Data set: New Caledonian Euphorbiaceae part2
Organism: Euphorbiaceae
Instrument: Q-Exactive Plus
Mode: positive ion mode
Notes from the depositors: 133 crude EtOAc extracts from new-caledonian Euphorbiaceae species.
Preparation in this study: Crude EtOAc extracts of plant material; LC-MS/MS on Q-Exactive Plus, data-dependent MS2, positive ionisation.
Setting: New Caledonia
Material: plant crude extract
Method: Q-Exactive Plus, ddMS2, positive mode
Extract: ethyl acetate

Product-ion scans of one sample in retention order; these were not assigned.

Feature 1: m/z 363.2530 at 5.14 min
91.0546 494
107.0859 514
109.1014 999
119.0858 499
121.1013 879
133.1013 855
159.1169 647
165.1273 951
267.2106 538
285.2212 717

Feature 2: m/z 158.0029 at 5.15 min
55.9351 79
74.9381 134
78.9975 169
97.0079 325
106.9922 899
115.9642 359
117.9596 158
125.0026 999
128.9508 103
133.9747 64

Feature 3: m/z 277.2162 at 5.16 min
67.0548 422
79.0547 564
81.0704 659
83.0860 302
93.0702 999
95.0859 618
107.0858 788
121.1013 799
135.1168 803
149.1325 386

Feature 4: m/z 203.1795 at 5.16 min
81.0703 259
84.9601 328
95.0859 577
105.0702 244
107.0858 367
109.1014 390
121.1013 324
133.1011 290
147.1167 611
203.1793 999

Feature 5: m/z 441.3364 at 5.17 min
69.0704 156
81.0704 684
95.0859 956
109.1014 465
121.1014 185
123.1170 414
135.1171 150
137.1325 999
199.1481 147
215.1433 227

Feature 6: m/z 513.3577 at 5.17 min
95.0861 619
107.0858 819
109.1015 640
119.0859 881
133.1012 679
145.1012 579
147.1168 755
187.1481 859
189.1636 999
201.1639 968

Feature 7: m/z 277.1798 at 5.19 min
79.0548 61
81.0704 154
93.0703 128
95.0859 89
107.0858 100
109.0650 70
111.0444 114
121.1013 100
135.1169 101
137.0597 999

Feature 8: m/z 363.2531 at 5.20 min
95.0859 306
107.0858 349
109.1015 561
121.1014 547
133.1013 701
151.1117 317
159.1168 520
165.1274 999
267.2106 334
285.2212 627

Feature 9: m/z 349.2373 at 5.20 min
95.0860 252
107.0859 221
109.1015 483
119.0857 254
121.1013 209
133.1013 265
145.1012 248
165.1276 236
271.2054 689
289.2159 999

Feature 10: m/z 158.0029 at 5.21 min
55.9351 79
74.9381 127
78.9975 168
97.0080 313
106.9922 907
115.9643 348
117.9597 156
125.0026 999
128.9508 107
133.9747 66

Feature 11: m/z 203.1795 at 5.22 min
81.0704 302
84.9602 421
95.0859 497
105.0703 338
107.0858 287
109.1015 351
119.0857 382
133.1012 421
147.1168 822
203.1794 999

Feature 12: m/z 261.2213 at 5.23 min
81.0704 783
93.0703 962
95.0859 689
107.0858 905
121.1014 999
135.1168 767
149.1324 650
163.1480 583
243.2104 539
261.2212 797

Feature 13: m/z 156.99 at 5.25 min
74.9381 310
78.9975 76
92.9485 85
97.0079 144
106.9922 402
115.9643 999
125.0026 447
133.9747 180

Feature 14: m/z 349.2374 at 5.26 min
95.0859 311
109.1013 527
119.0856 257
121.1010 273
133.1011 284
145.1010 262
165.1271 295
261.2210 241
271.2053 717
289.2157 999

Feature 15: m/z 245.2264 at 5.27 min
81.0703 368
95.0859 336
97.1015 359
109.1013 285
135.1167 289
149.1324 885
163.1479 999
175.1480 478
189.1635 467
245.2260 653

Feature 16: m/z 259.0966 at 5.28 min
131.0856 66
141.0698 160
157.0646 76
159.1167 75
169.0646 163
187.0753 213
199.0753 999
200.0788 74
217.0858 265
241.1948 54

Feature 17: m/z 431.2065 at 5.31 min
143.0855 224
171.0803 377
175.0753 999
175.1114 374
181.0858 279
188.0832 346
192.0779 259
195.1014 346
203.1065 948
207.1015 236

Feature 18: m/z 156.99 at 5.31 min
74.9381 327
78.9975 61
92.9485 100
97.0080 136
106.9922 338
115.9643 999
125.0026 378
133.9747 187

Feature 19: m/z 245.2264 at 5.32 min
81.0704 590
95.0859 604
107.0858 514
109.1015 659
121.1013 569
135.1168 526
149.1325 999
163.1480 735
189.1638 549
245.2262 631

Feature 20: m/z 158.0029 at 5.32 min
55.9351 82
74.9381 159
78.9975 174
97.0079 317
106.9922 917
115.9643 417
117.9597 188
125.0026 999
128.9508 82
133.9746 73

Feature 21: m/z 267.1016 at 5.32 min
193.0648 398
208.0883 168
209.0596 626
221.0597 145
223.0752 119
224.0830 582
236.0827 139
237.0545 413
252.0778 999
267.1013 485

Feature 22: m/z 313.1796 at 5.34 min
64.0278 293
69.0703 120
185.0966 231
197.0959 330
211.1115 203
221.0958 95
239.1067 112
253.1585 999
254.1620 93
281.1534 690

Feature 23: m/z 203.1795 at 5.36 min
81.0703 220
95.0859 526
105.0701 238
107.0858 323
109.1014 400
119.0856 240
121.1013 223
133.1011 222
147.1167 444
203.1793 999

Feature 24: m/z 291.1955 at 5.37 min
55.0550 527
81.0704 639
91.0546 690
97.1015 451
107.0858 454
119.0856 999
131.0856 461
145.1011 444
147.0805 820
249.1846 701

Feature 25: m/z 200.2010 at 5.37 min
57.0706 118
69.0704 17
71.0861 38
74.0606 61
83.0861 17
88.0761 258
102.0916 144
116.1071 45
130.1227 17
200.2008 999

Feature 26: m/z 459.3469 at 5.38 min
95.0859 528
107.0857 268
109.1018 354
111.1168 318
173.1326 344
187.1113 299
195.1743 572
405.3150 597
423.3263 999
441.3365 407

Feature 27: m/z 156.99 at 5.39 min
74.9381 313
78.9976 58
92.9485 102
97.0080 121
106.9923 337
115.9643 999
125.0027 392
133.9747 177

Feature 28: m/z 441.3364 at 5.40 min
81.0704 240
95.0858 651
109.1013 386
111.1169 274
121.1014 358
173.1324 417
195.1746 320
405.3152 852
423.3257 999
441.3362 341

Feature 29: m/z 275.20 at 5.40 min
81.0704 321
91.0546 420
95.0859 303
105.0702 759
119.0856 649
133.1012 999
145.1011 293
147.1167 752
159.1168 287
275.2006 832

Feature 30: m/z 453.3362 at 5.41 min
81.0704 619
95.0859 999
107.0857 850
109.1013 685
119.0856 938
121.1014 876
133.1011 767
159.1166 742
189.1635 910
201.1636 932

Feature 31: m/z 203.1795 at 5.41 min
81.0704 301
84.9601 384
95.0858 524
105.0701 457
107.0858 371
109.1014 487
119.0856 416
133.1012 357
147.1168 763
203.1793 999

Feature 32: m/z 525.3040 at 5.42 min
63.9664 138
63.9700 658
123.8883 50
133.1015 50
145.8272 46
409.2550 75
465.2793 92
525.3002 999

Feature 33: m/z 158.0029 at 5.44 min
74.9380 169
76.9335 63
78.9975 163
97.0079 313
106.9922 884
115.9642 420
117.9596 195
125.0026 999
128.9508 76
133.9745 72

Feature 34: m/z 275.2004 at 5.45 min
81.0704 378
91.0546 570
95.0859 365
105.0701 939
119.0857 850
133.1012 999
147.1167 755
159.1168 366
219.1743 416
275.2002 944

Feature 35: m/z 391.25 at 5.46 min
57.0706 108
71.0861 125
149.0233 999
391.2455 304

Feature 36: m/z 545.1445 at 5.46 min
427.0811 259
429.0995 216
441.0982 141
445.0915 300
456.0827 173
459.1071 999
460.1116 195
470.0993 201
471.1075 385
487.1019 557

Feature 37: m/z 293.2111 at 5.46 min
57.0342 200
67.0549 221
81.0704 396
93.0703 260
95.0860 240
107.0860 206
119.0858 219
121.1014 199
133.1013 208
219.1743 999

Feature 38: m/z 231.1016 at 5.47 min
141.0699 553
143.0855 716
157.0648 157
169.0648 512
171.0804 999
173.0597 699
185.0596 151
187.0754 480
199.0754 970
201.0910 787

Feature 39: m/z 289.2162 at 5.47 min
95.0860 698
107.0859 442
109.1015 379
121.1014 699
123.1170 361
135.1169 999
149.1326 420
201.1637 415
243.2107 926
289.2161 334

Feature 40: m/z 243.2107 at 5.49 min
95.0859 329
119.0857 309
121.1013 272
133.1012 266
135.1168 266
147.1167 254
159.1167 260
173.1324 323
187.1480 339
243.2105 999

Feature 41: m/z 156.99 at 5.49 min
74.9381 310
78.9975 54
92.9485 107
97.0080 108
106.9922 295
115.9642 999
125.0026 330
133.9746 178

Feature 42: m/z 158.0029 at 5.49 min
74.9380 192
76.9335 70
78.9975 165
97.0079 300
106.9922 860
115.9642 507
117.9596 233
125.0026 999
128.9508 77
133.9745 90

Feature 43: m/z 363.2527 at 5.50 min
81.0704 206
93.0701 152
95.0858 999
107.0859 184
121.1010 181
131.0856 246
145.1011 253
151.1118 184
159.1167 161
173.1323 178

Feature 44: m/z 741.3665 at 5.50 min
63.9361 50
63.9398 86
389.1046 77
537.3027 999
538.3073 113
741.3656 819

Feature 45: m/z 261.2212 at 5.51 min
81.0704 608
93.0702 824
95.0859 640
107.0858 749
121.1012 999
135.1167 739
147.1166 483
159.1165 502
243.2105 531
261.2204 528

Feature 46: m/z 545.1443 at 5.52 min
427.0815 265
429.1021 177
444.0836 132
445.0918 335
456.0859 173
459.1070 999
460.1116 196
470.0974 193
471.1064 368
487.1017 536

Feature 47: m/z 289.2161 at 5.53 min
95.0859 511
107.0857 376
109.1015 440
121.1013 583
133.1012 256
135.1168 794
149.1326 290
187.1480 235
243.2107 999
289.2164 283

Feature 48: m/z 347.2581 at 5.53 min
81.0703 282
95.0859 282
107.0858 533
109.1014 345
119.0857 347
123.1169 330
147.1169 496
161.1324 999
179.1429 721
269.2261 324

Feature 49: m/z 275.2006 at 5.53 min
81.0704 466
91.0546 405
95.0860 412
105.0702 827
107.0858 576
119.0857 866
133.1012 941
147.1167 809
149.0960 808
275.2001 999

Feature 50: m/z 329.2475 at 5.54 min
95.0859 334
109.1014 402
119.0856 404
123.1169 336
145.1010 414
147.1166 464
159.1168 561
161.1323 999
173.1323 542
269.2258 621

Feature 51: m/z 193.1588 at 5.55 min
95.0494 290
107.0858 393
109.0650 999
119.0856 316
123.1169 292
133.1011 360
135.1167 501
147.1167 430
175.1480 594
193.1586 649

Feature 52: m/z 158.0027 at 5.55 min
74.9380 184
76.9335 80
78.9975 169
97.0079 321
106.9921 896
115.9642 482
117.9596 229
125.0025 999
128.9508 79
133.9745 90

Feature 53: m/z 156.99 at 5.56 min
74.9380 321
78.9975 64
92.9484 100
97.0079 101
106.9922 290
115.9642 999
125.0025 322
133.9745 178

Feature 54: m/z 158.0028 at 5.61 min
74.9380 196
76.9334 86
78.9975 179
97.0079 302
106.9922 854
115.9642 558
117.9596 247
125.0026 999
128.9507 76
133.9746 102

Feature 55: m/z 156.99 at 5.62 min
74.9380 313
78.9975 47
92.9484 92
97.0079 86
106.9922 248
115.9642 999
125.0026 276
133.9745 169

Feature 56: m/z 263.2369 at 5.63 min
67.0548 628
81.0704 999
93.0703 196
95.0859 990
109.1014 626
121.1013 246
123.1169 250
133.1012 255
245.2260 238
263.2363 222

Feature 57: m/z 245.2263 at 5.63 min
81.0704 697
95.0859 678
107.0858 491
121.1013 668
133.1012 606
147.1167 464
149.1324 437
161.1324 776
175.1482 517
245.2262 999

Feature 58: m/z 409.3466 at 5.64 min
81.0704 514
95.0859 999
107.0858 678
109.1015 653
119.0857 516
121.1013 845
133.1013 498
135.1168 554
177.1638 573
187.1482 461

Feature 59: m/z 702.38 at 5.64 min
347.0952 59
539.3188 999
540.3222 452
541.3267 47
702.3745 506

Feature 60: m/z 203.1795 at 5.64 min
81.0703 316
95.0859 567
105.0701 273
107.0858 447
109.1014 411
119.0856 302
121.1012 271
133.1012 332
147.1168 676
203.1793 999

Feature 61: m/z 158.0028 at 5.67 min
74.9381 211
76.9335 91
78.9975 167
97.0080 318
106.9922 897
115.9643 542
117.9597 259
125.0026 999
128.9508 71
133.9747 102

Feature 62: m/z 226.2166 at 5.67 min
55.0549 262
57.0706 348
69.0705 999
81.0703 279
83.0860 605
95.0859 312
97.1016 532
111.1171 293
135.1166 293
191.1792 288

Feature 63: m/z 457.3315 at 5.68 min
81.0704 446
95.0859 999
107.0858 641
109.1015 817
121.1013 767
133.1012 509
135.1169 483
137.1324 376
177.1637 631
187.1482 414

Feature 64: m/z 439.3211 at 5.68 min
81.0704 368
95.0859 999
107.0859 693
109.1015 629
119.0857 358
121.1013 640
133.1012 383
147.1169 423
189.1636 517
203.1792 380

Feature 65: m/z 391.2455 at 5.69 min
57.0706 103
64.0478 110
71.0861 135
149.0233 999
391.2460 733

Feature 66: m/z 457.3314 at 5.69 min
81.0703 419
95.0859 999
107.0857 573
109.1013 770
121.1013 829
133.1011 446
135.1166 410
149.1324 560
177.1636 588
187.1479 423

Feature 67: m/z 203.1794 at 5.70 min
81.0704 346
95.0859 612
105.0702 325
107.0858 341
109.1014 468
119.0857 342
133.1012 413
147.1168 923
161.1323 251
203.1793 999

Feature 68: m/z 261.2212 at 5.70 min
81.0703 794
93.0702 999
95.0859 701
107.0858 827
121.1013 916
135.1168 785
149.1324 622
163.1480 490
243.2105 654
261.2210 725

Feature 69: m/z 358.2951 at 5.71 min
60.0451 999
67.0548 120
69.0705 107
81.0704 165
95.0859 179
102.0553 133
109.1014 125
119.0858 120
262.2527 506
280.2632 300

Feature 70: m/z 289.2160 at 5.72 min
95.0859 776
107.0858 477
109.1014 340
121.1013 662
135.1169 999
149.1325 456
187.1480 368
201.1638 441
243.2106 879
289.2159 362

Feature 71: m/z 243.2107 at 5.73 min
81.0704 250
95.0859 318
105.0702 222
119.0857 288
133.1013 235
147.1168 356
161.1325 240
173.1325 303
187.1481 340
243.2106 999

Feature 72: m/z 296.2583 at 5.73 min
57.0706 558
67.0548 685
69.0705 961
81.0704 816
83.0861 518
93.0703 514
95.0859 759
109.1014 542
135.1168 556
153.1273 999

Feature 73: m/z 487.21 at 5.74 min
57.9354 41
98.9616 41
116.9721 999
245.0467 78
281.0833 73
283.0984 178
295.0991 62
297.1145 109
299.1299 40

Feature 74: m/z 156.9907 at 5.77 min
74.9381 304
78.9975 45
92.9485 95
97.0079 74
106.9922 211
115.9642 999
125.0026 237
133.9746 172

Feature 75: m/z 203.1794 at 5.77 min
81.0703 368
84.9601 429
95.0858 561
105.0702 402
107.0857 298
109.1013 445
119.0857 341
133.1012 437
147.1167 972
203.1793 999

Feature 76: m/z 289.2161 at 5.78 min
95.0858 720
107.0857 506
121.1011 680
123.1167 393
135.1167 999
149.1323 509
187.1478 381
201.1633 512
243.2105 923
289.2158 385

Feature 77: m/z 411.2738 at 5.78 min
67.0548 614
69.0704 450
81.0703 780
93.0702 643
95.0858 820
107.0857 596
109.1013 405
121.1012 999
133.1011 388
135.1167 664

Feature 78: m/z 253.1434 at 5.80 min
81.0703 110
147.1166 110
161.0958 163
175.1117 630
192.1144 183
193.1222 708
203.1066 528
207.1378 185
235.1327 999
253.1429 254

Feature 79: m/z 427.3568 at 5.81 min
81.0703 479
95.0859 999
107.0858 550
109.1015 594
121.1013 720
149.1324 516
163.1483 512
175.1479 574
189.1636 602
203.1793 738

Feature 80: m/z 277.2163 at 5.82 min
67.0549 383
71.0861 339
79.0548 493
81.0704 625
93.0703 999
95.0859 470
107.0859 715
121.1014 659
135.1169 815
277.2160 349

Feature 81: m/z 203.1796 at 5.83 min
81.0703 278
95.0859 507
105.0702 476
107.0858 283
109.1015 455
119.0857 445
133.1012 753
147.1167 845
161.1325 276
203.1793 999

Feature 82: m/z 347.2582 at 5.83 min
95.0859 836
107.0858 999
109.1014 732
119.0857 680
121.1013 984
133.1012 785
135.1167 756
147.1167 602
161.1323 643
269.2261 960

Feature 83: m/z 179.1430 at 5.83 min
67.0548 857
79.0547 666
81.0704 999
83.0496 376
91.0546 456
93.0703 466
95.0859 981
97.0651 410
119.0857 493
179.1429 855

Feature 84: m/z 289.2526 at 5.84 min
69.0705 514
81.0704 547
95.0859 520
107.0858 834
109.1015 502
119.0857 431
121.1014 491
147.1168 668
161.1324 999
179.1430 769

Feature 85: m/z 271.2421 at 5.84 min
95.0859 422
109.1015 349
119.0857 322
121.1013 298
159.1168 279
161.1324 344
175.1481 295
201.1637 381
215.1793 367
271.2418 999

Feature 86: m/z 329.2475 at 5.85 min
81.0705 403
95.0859 460
107.0859 454
109.1014 473
119.0858 519
133.1012 369
145.1012 377
147.1168 556
161.1325 999
269.2263 489

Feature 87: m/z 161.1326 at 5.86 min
69.0705 48
78.9310 41
81.0704 46
91.0547 84
93.0704 43
105.0702 384
119.0858 640
119.9573 122
133.1013 274
161.1325 999

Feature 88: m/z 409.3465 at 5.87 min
95.0860 758
107.0859 999
109.1015 445
121.1014 433
149.1326 297
175.1482 326
177.1638 744
187.1481 262
203.1795 290
205.1588 789

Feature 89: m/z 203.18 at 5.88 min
81.0704 311
95.0860 567
105.0702 373
107.0859 336
109.1015 510
119.0858 329
133.1013 612
147.1169 765
161.1325 304
203.1794 999

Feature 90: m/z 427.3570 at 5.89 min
81.0704 429
95.0859 999
107.0858 688
109.1014 674
121.1014 622
133.1013 411
135.1167 440
149.1324 431
175.1481 579
203.1795 441

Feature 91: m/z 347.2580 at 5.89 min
81.0704 487
95.0859 460
107.0859 346
109.1015 467
119.0857 482
121.1012 455
123.1170 685
147.1168 898
161.1324 999
287.2368 320

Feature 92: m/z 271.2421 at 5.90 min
95.0859 428
109.1015 392
119.0858 315
121.1013 279
147.1168 286
161.1326 397
175.1482 339
201.1640 341
215.1793 369
271.2419 999

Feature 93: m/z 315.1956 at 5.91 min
107.0858 182
133.0649 999
133.1011 101
159.1171 90
173.0960 181
175.1118 101
213.1638 94
237.1637 918
241.1953 107
315.1957 421

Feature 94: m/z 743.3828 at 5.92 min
389.1049 79
539.3188 999
540.3219 110
581.3295 44
743.3820 924

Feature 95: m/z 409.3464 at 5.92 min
95.0859 947
107.0858 999
109.1014 565
121.1014 461
133.1011 320
149.1325 351
175.1480 346
177.1636 776
203.1794 351
205.1587 813

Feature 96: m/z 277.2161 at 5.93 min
67.0549 819
69.0705 693
79.0548 709
81.0340 717
81.0704 883
93.0703 999
95.0496 649
95.0859 468
107.0858 705
277.2158 491

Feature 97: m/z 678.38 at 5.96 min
347.0951 52
515.3193 999
516.3226 420
678.3751 601

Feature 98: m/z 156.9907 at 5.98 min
74.9381 327
92.9485 106
97.0080 66
106.9923 176
115.9643 999
125.0027 202
133.9747 176

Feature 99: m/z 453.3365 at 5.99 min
95.0859 616
107.0858 511
119.0859 527
133.1011 539
147.1167 609
159.1166 535
161.1324 627
187.1481 822
189.1636 542
201.1636 999

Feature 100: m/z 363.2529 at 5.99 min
81.0704 810
93.0702 529
95.0859 999
105.0702 447
107.0857 629
109.1014 595
121.1011 608
147.1166 438
149.1325 849
161.1326 506

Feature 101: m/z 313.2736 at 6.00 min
57.0342 291
57.0706 999
67.0549 231
69.0705 232
71.0861 872
81.0703 351
83.0860 251
85.1016 546
95.0858 397
109.1014 280

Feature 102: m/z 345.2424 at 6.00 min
95.0858 461
107.0857 420
109.1013 402
119.0856 477
121.1013 387
133.1012 556
135.1168 511
159.1165 389
225.1638 408
267.2104 999

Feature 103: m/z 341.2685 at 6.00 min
55.0549 464
57.0705 379
67.0549 323
69.0704 999
81.0703 662
83.0859 727
95.0859 772
97.1016 530
109.1015 412
133.1013 299

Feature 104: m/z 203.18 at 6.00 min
81.0702 314
84.9601 435
95.0859 557
105.0702 387
109.1014 458
119.0857 381
133.1012 474
147.1166 768
161.1323 289
203.1792 999

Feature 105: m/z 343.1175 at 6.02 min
240.2323 104
299.0911 75
310.0834 73
327.0865 121
328.0941 999
329.0971 81
343.1176 668

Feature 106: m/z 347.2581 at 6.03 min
81.0704 419
95.0859 565
107.0859 742
109.1015 434
121.1014 746
133.1012 485
135.1170 849
147.1169 439
201.1637 429
269.2262 999

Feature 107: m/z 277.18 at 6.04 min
67.0548 219
69.0704 206
79.0547 312
81.0703 375
93.0702 588
95.0858 186
107.0857 338
121.1012 193
135.1167 151
137.0596 999

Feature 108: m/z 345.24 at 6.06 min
81.0704 509
95.0860 672
107.0858 664
109.1014 790
121.1013 746
123.1170 534
135.1168 592
177.1274 609
267.2106 532
345.2420 999

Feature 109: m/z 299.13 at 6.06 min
131.0492 486
195.0652 999
196.0683 46
299.1274 539

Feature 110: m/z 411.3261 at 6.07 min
95.0860 842
109.1016 638
133.1013 581
135.1170 543
145.1014 536
147.1169 846
159.1169 618
161.1324 613
173.1325 584
187.1482 999

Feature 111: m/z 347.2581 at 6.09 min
81.0703 445
95.0859 611
107.0858 718
121.1013 603
133.1012 423
135.1168 590
161.1324 410
213.1638 409
227.1792 452
269.2262 999

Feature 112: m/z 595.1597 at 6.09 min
135.0440 169
297.0751 19
404.0869 19
430.0669 21
448.0798 18
463.1019 97
549.1148 24
579.1265 20
580.1351 116
595.1593 999

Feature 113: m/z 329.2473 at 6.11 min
81.0704 270
95.0860 248
109.1015 288
119.0857 367
123.1170 390
147.1167 485
159.1168 242
161.1324 999
173.1324 228
269.2261 569

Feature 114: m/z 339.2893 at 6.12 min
55.0550 502
57.0342 386
67.0549 413
69.0705 999
81.0704 595
83.0861 838
95.0859 670
97.1016 572
109.1015 382
121.1014 364

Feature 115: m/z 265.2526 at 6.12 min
67.0549 551
69.0705 999
81.0704 757
83.0860 924
93.0703 405
95.0859 857
97.1016 674
109.1015 461
121.1014 824
135.1169 594

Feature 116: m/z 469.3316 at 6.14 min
95.0860 999
119.0858 371
175.1483 347
189.1638 915
205.1585 319
217.1590 386
233.1536 664
423.3262 731
424.3297 552
469.3311 858

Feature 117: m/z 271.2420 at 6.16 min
81.0704 367
95.0860 458
107.0858 279
109.1014 437
121.1013 312
149.1326 300
159.1169 311
201.1638 315
215.1794 384
271.2417 999

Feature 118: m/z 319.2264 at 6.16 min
95.0859 181
97.0652 92
109.1014 139
121.1013 133
133.1013 89
165.1273 116
241.1951 138
259.2056 999
260.2089 101
319.2266 91
